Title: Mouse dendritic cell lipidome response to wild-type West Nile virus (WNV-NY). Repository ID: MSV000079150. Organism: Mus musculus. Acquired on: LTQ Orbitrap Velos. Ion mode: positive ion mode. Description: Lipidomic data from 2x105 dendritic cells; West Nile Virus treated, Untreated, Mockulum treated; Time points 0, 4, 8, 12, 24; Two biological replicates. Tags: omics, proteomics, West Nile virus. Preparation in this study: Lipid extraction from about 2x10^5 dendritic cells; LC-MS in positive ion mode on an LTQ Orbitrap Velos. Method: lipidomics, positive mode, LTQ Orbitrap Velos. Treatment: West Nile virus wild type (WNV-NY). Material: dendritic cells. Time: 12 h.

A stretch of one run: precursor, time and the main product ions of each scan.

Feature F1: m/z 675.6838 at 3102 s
100.064 [5]
102.006 [5]
131.918 [5]
184.075 [100]
188.867 [6]
214.933 [4]
241.263 [4]
242.907 [6]
295.099 [6]
338.349 [10]
340.844 [5]
385.398 [4]
453.107 [8]
609.519 [5]
648.025 [5]
657.577 [5]

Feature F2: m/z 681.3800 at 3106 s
500.592 [5]
566.294 [4]
596.431 [4]
621.402 [9]
622.414 [100]
623.680 [3]
625.395 [7]
646.399 [4]
663.521 [9]

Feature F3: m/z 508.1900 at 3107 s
175.017 [3]
223.054 [100]
241.065 [14]
279.117 [30]
297.128 [12]
397.064 [14]
453.128 [75]

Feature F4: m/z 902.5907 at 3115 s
241.241 [8]
301.310 [6]
381.375 [9]
522.127 [4]
603.700 [15]
621.374 [100]
623.319 [11]
685.270 [14]
771.232 [5]
773.684 [6]
782.610 [7]
799.188 [24]
839.759 [6]
884.755 [34]
885.768 [8]

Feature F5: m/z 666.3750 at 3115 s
215.145 [4]
223.054 [4]
271.208 [7]
279.117 [11]
335.180 [12]
433.158 [7]
453.127 [9]
509.190 [42]
565.253 [16]
621.317 [100]

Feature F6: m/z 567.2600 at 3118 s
108.890 [3]
147.119 [5]
201.954 [3]
215.146 [3]
223.052 [4]
224.058 [6]
279.115 [6]
280.122 [6]
281.122 [4]
377.097 [8]
378.100 [20]
379.101 [18]
454.126 [4]
455.132 [9]
509.180 [3]
510.206 [4]
511.197 [25]
567.260 [100]

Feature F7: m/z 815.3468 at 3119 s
116.969 [32]
184.075 [30]
185.078 [3]
195.038 [100]

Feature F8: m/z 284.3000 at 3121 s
149.150 [3]
227.119 [5]
228.163 [9]
247.311 [6]
266.310 [28]
267.284 [100]

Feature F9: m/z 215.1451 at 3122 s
159.024 [100]
173.118 [7]
187.192 [10]
197.147 [19]

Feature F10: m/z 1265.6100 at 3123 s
643.364 [59]
644.339 [100]
645.316 [62]

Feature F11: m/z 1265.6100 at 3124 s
643.340 [60]
644.361 [100]
645.357 [65]

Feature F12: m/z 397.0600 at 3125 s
143.087 [3]
159.083 [8]
175.018 [5]
205.044 [2]
223.055 [73]
239.050 [4]
241.065 [38]
397.065 [100]

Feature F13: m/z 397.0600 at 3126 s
159.079 [5]
223.052 [100]
239.020 [4]
241.063 [15]
325.244 [13]
379.293 [8]

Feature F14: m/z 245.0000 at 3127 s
119.102 [3]
121.094 [3]
133.106 [42]
147.050 [28]
161.189 [9]
163.095 [100]
181.985 [8]
203.245 [8]
227.161 [3]
228.189 [6]

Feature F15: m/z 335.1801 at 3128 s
214.223 [2]
216.143 [4]
223.027 [9]
224.074 [7]
232.150 [2]
243.133 [5]
244.161 [32]
272.197 [16]
277.129 [3]
278.121 [8]
279.058 [25]
280.103 [51]
281.090 [2]
282.138 [4]
283.192 [3]
335.184 [100]

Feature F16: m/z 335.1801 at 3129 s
193.085 [3]
214.194 [5]
216.141 [6]
223.119 [27]
224.091 [19]
243.118 [8]
244.185 [56]
272.237 [22]
277.175 [13]
278.148 [21]
279.118 [69]
280.135 [100]
281.118 [4]
282.195 [5]
283.189 [12]
284.177 [7]

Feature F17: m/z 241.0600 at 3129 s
128.063 [19]
143.087 [100]
147.022 [89]
159.082 [13]
161.098 [28]
171.094 [21]
211.054 [7]
213.070 [46]
223.054 [61]

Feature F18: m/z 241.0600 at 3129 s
143.121 [18]
147.017 [14]
159.095 [12]
185.154 [10]
187.186 [9]
211.220 [3]
213.094 [9]
223.121 [100]
224.207 [3]

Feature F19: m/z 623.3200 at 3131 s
147.118 [3]
148.122 [2]
189.166 [1]
190.169 [1]
239.049 [1]
245.000 [2]
295.112 [1]
296.114 [1]
321.031 [1]
377.095 [2]
378.099 [2]
379.101 [1]
433.159 [10]
434.162 [20]
435.165 [11]
510.183 [1]
566.255 [1]
623.324 [100]

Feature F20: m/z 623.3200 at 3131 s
280.173 [5]
295.192 [5]
296.226 [5]
321.070 [5]
336.285 [5]
352.285 [8]
377.175 [11]
378.152 [13]
433.219 [66]
434.202 [100]
435.187 [29]
453.164 [5]
454.242 [9]
509.269 [6]
510.275 [24]
511.236 [16]
566.344 [28]
567.290 [38]

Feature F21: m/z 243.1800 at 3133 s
119.080 [18]
121.091 [12]
145.030 [8]
146.960 [5]
157.152 [7]
187.177 [100]
188.011 [11]
201.240 [22]
211.188 [10]
215.168 [26]
223.036 [9]
225.160 [34]
226.087 [11]
228.027 [34]

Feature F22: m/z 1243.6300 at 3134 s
279.221 [5]
281.336 [4]
433.092 [5]
509.388 [3]
566.600 [9]
621.395 [64]
622.358 [100]
623.385 [48]
624.324 [6]

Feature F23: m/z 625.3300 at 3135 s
147.118 [4]
148.122 [5]
149.125 [1]
190.169 [1]
245.000 [2]
247.004 [3]
297.118 [1]
378.098 [2]
379.100 [3]
380.105 [3]
381.107 [1]
433.157 [1]
434.162 [8]
435.164 [21]
436.167 [24]
437.169 [10]
512.202 [1]
625.329 [100]

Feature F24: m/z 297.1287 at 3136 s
147.022 [13]
213.070 [6]
223.055 [10]
241.065 [79]
297.129 [100]

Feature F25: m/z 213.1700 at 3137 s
157.103 [1]
198.142 [1]
213.166 [100]

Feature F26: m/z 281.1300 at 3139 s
199.197 [3]
205.080 [4]
207.089 [4]
217.123 [7]
223.105 [5]
224.061 [23]
225.058 [83]
235.226 [4]
245.254 [15]
246.188 [41]
263.191 [35]
264.224 [100]

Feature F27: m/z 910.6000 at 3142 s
283.099 [21]
498.607 [6]
549.690 [4]
614.116 [6]
622.655 [5]
627.191 [5]
628.607 [22]
631.026 [8]
649.625 [8]
650.602 [100]
692.457 [5]
704.784 [4]
720.681 [4]
759.013 [8]
804.954 [6]
817.586 [10]
850.951 [4]
874.760 [6]

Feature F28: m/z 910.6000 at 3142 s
241.081 [5]
282.965 [22]
311.324 [5]
432.671 [6]
514.453 [11]
559.358 [7]
607.481 [7]
624.602 [11]
629.424 [25]
650.566 [100]
668.543 [5]
776.325 [19]
781.737 [5]
810.761 [9]
834.854 [6]
851.544 [5]
892.827 [7]
893.626 [21]

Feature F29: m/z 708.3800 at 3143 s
184.075 [100]
185.079 [25]
186.080 [10]
621.318 [16]

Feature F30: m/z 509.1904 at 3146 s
175.017 [4]
223.055 [100]
224.058 [29]
241.065 [16]
242.069 [5]
279.118 [23]
280.121 [10]
297.129 [10]
298.132 [5]
397.065 [13]
398.068 [7]
453.128 [50]
454.132 [32]
509.191 [52]

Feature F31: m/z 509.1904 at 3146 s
223.072 [14]
279.133 [9]
397.101 [6]
453.168 [100]
454.076 [26]

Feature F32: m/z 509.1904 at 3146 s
223.060 [14]
279.135 [9]
397.076 [6]
453.134 [100]
454.042 [24]
509.183 [20]

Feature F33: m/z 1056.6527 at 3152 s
257.730 [13]
283.276 [19]
416.319 [18]
436.463 [34]
453.193 [16]
454.030 [18]
494.004 [16]
566.511 [10]
608.604 [9]
621.462 [100]
658.695 [17]
783.457 [12]
822.907 [15]
829.609 [12]
960.252 [20]
999.868 [19]
1021.760 [9]
1038.888 [13]

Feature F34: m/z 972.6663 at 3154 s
233.240 [7]
484.453 [9]
601.534 [10]
605.241 [14]
621.360 [100]
675.017 [9]
694.615 [8]
696.479 [6]
702.547 [8]
723.207 [11]
766.883 [8]
774.724 [5]
798.294 [12]
826.828 [7]
884.497 [15]
887.648 [6]
912.589 [6]
943.203 [7]

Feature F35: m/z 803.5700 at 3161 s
103.125 [7]
105.007 [6]
125.016 [6]
164.891 [7]
184.075 [30]
191.928 [6]
219.177 [100]
220.180 [77]
221.183 [16]
359.257 [6]
371.794 [6]
405.788 [6]
509.171 [7]
550.845 [7]
610.156 [6]
621.309 [7]
757.049 [7]
774.544 [7]

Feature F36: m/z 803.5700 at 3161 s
203.169 [6]
204.237 [6]
219.177 [100]
220.178 [81]
221.186 [23]
561.236 [4]
674.564 [3]
729.670 [5]
730.561 [13]
785.355 [10]
786.483 [56]

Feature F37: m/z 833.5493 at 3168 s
107.050 [5]
163.114 [4]
184.075 [100]
185.079 [11]
219.176 [11]
334.181 [4]
770.527 [3]

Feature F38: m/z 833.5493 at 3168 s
184.085 [7]
570.385 [5]
592.369 [11]
598.313 [6]
648.393 [3]
704.480 [5]
732.560 [3]
760.466 [29]
770.575 [19]
788.484 [15]
815.502 [9]
816.548 [100]
817.328 [4]

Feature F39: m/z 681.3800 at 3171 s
428.500 [3]
586.647 [4]
609.633 [3]
616.635 [3]
621.413 [16]
622.339 [100]
623.082 [5]
625.483 [7]
646.518 [3]
663.675 [7]

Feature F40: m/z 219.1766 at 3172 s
83.108 [12]
135.170 [48]
137.054 [3]
140.971 [100]
145.110 [10]
159.014 [13]
172.984 [10]
175.079 [11]
178.010 [10]
191.227 [25]
203.127 [23]

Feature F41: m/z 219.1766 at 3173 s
81.034 [9]
89.998 [9]
107.107 [16]
121.024 [23]
135.118 [7]
140.993 [100]
161.120 [4]
163.150 [14]
177.124 [6]
191.169 [17]
203.209 [41]

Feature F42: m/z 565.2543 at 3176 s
215.093 [4]
271.177 [8]
279.074 [5]
335.109 [16]
453.097 [9]
509.186 [100]

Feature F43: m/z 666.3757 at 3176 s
223.054 [3]
271.208 [7]
279.117 [9]
335.180 [11]
433.159 [5]
453.127 [7]
509.190 [40]
565.254 [15]
621.317 [100]

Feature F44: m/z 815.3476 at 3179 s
116.969 [30]
184.075 [58]
185.079 [5]
195.038 [100]
219.177 [5]

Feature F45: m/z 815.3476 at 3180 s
184.024 [14]
194.952 [100]
219.191 [4]
574.289 [4]
629.716 [6]
630.516 [12]
658.442 [11]
674.689 [4]
686.326 [28]
796.621 [4]
797.740 [5]
798.782 [3]

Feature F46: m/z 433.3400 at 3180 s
98.985 [17]
147.118 [26]
149.025 [36]
189.165 [9]
210.952 [5]
215.145 [6]
223.054 [8]
245.000 [64]
279.118 [14]
321.032 [37]
377.096 [100]

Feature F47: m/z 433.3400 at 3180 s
85.108 [8]
127.026 [10]
141.097 [9]
215.181 [3]
223.057 [3]
244.983 [6]
275.049 [9]
279.092 [11]
289.068 [7]
293.123 [12]
307.172 [8]
321.023 [15]
377.055 [100]
378.141 [3]
415.362 [9]

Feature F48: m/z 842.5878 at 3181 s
95.901 [6]
127.911 [6]
132.028 [6]
132.034 [6]
137.126 [6]
184.075 [100]
184.974 [5]
198.852 [6]
201.169 [6]
213.908 [6]
219.176 [15]
253.026 [6]
259.173 [16]
266.955 [6]
283.271 [7]
329.261 [6]
365.027 [6]
624.363 [15]

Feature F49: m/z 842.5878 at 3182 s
241.183 [18]
406.336 [18]
451.363 [18]
457.490 [21]
573.370 [18]
624.562 [100]
625.524 [35]
655.527 [18]
657.640 [34]
701.616 [36]
757.652 [25]
782.697 [20]
783.823 [22]
786.632 [18]
787.572 [35]
792.928 [19]
824.595 [80]
825.651 [65]

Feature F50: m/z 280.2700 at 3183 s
95.087 [6]
97.102 [3]
109.102 [6]
114.093 [4]
121.102 [4]
123.118 [4]
128.108 [5]
135.118 [3]
137.134 [4]
142.124 [4]
149.134 [4]
151.150 [4]
163.150 [4]
165.166 [5]
179.181 [4]
245.229 [32]
263.240 [54]
280.267 [100]

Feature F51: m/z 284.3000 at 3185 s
88.078 [5]
112.082 [4]
150.041 [4]
151.119 [3]
172.119 [6]
185.199 [4]
199.134 [4]
214.230 [5]
247.266 [7]
248.293 [11]
249.205 [55]
266.253 [38]
267.226 [100]
284.302 [74]

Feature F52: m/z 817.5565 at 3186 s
219.100 [9]
576.211 [88]
632.269 [100]
687.438 [4]
688.335 [22]

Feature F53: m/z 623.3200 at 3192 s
147.118 [5]
148.122 [2]
189.165 [1]
190.169 [1]
239.049 [1]
245.000 [4]
246.003 [1]
295.113 [1]
296.116 [2]
321.032 [1]
322.036 [1]
377.096 [3]
378.099 [3]
379.101 [1]
433.159 [14]
434.162 [25]
435.165 [12]
623.324 [100]

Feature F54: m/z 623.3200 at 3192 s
239.018 [6]
272.259 [6]
295.106 [6]
296.067 [6]
352.186 [7]
361.124 [9]
377.096 [14]
378.119 [14]
417.195 [57]
433.178 [69]
434.188 [100]
435.174 [28]
454.147 [9]
509.279 [7]
510.253 [29]
511.255 [24]
566.304 [38]
567.304 [68]

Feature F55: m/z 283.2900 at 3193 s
247.278 [7]
248.279 [60]
265.310 [14]
266.323 [100]

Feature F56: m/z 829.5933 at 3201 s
184.075 [15]
219.176 [100]
610.355 [7]
611.353 [5]
646.493 [3]

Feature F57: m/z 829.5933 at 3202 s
203.205 [12]
219.146 [100]
572.730 [3]
610.457 [19]
611.443 [4]
769.503 [8]
770.627 [23]
771.839 [3]
773.292 [7]
801.506 [3]
811.659 [15]
812.594 [10]

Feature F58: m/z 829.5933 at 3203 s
203.058 [7]
219.116 [100]
309.200 [4]
392.114 [4]
610.457 [7]
611.470 [13]
646.592 [9]
671.996 [5]
766.867 [5]
769.460 [13]
770.600 [17]
771.574 [9]
773.540 [7]
781.702 [4]
794.728 [5]
811.402 [6]
812.111 [6]
812.840 [10]

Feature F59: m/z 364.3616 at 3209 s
100.100 [100]
265.231 [4]
266.313 [3]
329.345 [6]
347.330 [13]

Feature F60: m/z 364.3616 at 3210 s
100.117 [100]
265.316 [3]
329.339 [4]
347.361 [14]
364.360 [11]

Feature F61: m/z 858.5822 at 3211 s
184.098 [43]
219.207 [22]
276.190 [15]
283.306 [17]
471.556 [11]
501.945 [12]
639.482 [11]
673.602 [17]
795.674 [13]
798.649 [10]
799.644 [40]
800.782 [22]
801.412 [22]
802.591 [100]
823.691 [49]
839.777 [14]
840.684 [38]
841.624 [37]

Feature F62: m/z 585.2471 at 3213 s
211.180 [24]
339.984 [19]
566.647 [4]
567.601 [19]
568.241 [100]

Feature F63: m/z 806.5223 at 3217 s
152.008 [4]
184.075 [100]
219.177 [3]
241.159 [3]
370.178 [16]
588.348 [13]
806.517 [92]

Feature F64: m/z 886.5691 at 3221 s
311.311 [25]
454.937 [35]
503.086 [37]
577.673 [31]
592.140 [30]
607.468 [31]
608.559 [27]
626.468 [32]
648.495 [28]
668.595 [58]
769.668 [23]
826.645 [26]
828.613 [34]
842.598 [36]
851.835 [78]
855.040 [40]
868.600 [100]
869.375 [45]

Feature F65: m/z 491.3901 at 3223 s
401.403 [5]
403.144 [20]
404.206 [4]
419.447 [21]
431.489 [6]
433.528 [4]
434.677 [3]
435.343 [4]
436.262 [3]
437.484 [8]
445.509 [9]
446.392 [4]
447.398 [4]
455.477 [10]
456.473 [4]
459.452 [4]
473.505 [100]
474.450 [10]

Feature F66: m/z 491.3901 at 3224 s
253.210 [5]
281.318 [4]
291.135 [3]
403.059 [15]
417.301 [4]
419.443 [15]
431.437 [4]
435.335 [5]
436.273 [5]
437.474 [6]
445.447 [7]
446.514 [6]
455.327 [11]
456.470 [4]
459.405 [5]
463.521 [6]
473.412 [100]
474.308 [12]

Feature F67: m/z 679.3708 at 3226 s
179.219 [15]
184.024 [69]
225.135 [34]
290.273 [22]
310.341 [23]
321.327 [11]
374.216 [36]
379.224 [30]
415.329 [34]
417.174 [28]
439.451 [15]
509.310 [51]
609.450 [65]
623.254 [31]
624.224 [16]
661.488 [94]
662.510 [100]
674.049 [16]

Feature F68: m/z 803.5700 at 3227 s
203.090 [9]
204.165 [6]
219.132 [100]
220.142 [70]
221.141 [18]
561.485 [3]
673.851 [3]
729.570 [6]
730.549 [10]
784.880 [7]
785.873 [13]
786.653 [43]
803.581 [9]

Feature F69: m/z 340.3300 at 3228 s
95.119 [5]
109.110 [4]
123.140 [5]
137.137 [6]
151.130 [3]
247.252 [7]
248.277 [3]
249.294 [7]
250.297 [5]
265.294 [9]
267.303 [48]
268.292 [34]
285.319 [100]
286.318 [40]

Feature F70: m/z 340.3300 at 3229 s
83.106 [4]
97.115 [10]
109.097 [5]
111.114 [7]
123.061 [6]
137.104 [5]
151.139 [3]
248.250 [4]
249.235 [7]
250.247 [7]
265.263 [11]
266.274 [7]
267.261 [50]
268.259 [51]
284.327 [15]
285.296 [100]
286.292 [58]

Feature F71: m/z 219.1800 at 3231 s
121.074 [12]
135.154 [41]
141.072 [98]
143.059 [13]
145.078 [13]
149.154 [10]
159.010 [9]
161.171 [7]
163.189 [44]
173.175 [17]
191.141 [19]
201.022 [21]
203.122 [100]

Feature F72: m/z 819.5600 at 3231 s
179.108 [5]
183.016 [4]
184.075 [100]
185.078 [14]
219.177 [16]
220.180 [9]
241.872 [4]
293.222 [3]
385.312 [4]
386.088 [3]
404.857 [4]
624.983 [4]
794.095 [4]
804.193 [4]

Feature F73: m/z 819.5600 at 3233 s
184.120 [5]
602.327 [3]
634.347 [4]
678.697 [4]
688.470 [9]
689.457 [43]
690.412 [100]
691.344 [3]
744.438 [4]
745.513 [19]
746.453 [68]
763.657 [4]
801.522 [7]
802.575 [19]

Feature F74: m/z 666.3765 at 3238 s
223.054 [4]
271.209 [6]
279.117 [9]
335.181 [11]
433.159 [4]
453.127 [7]
509.191 [38]
565.254 [17]
621.317 [100]
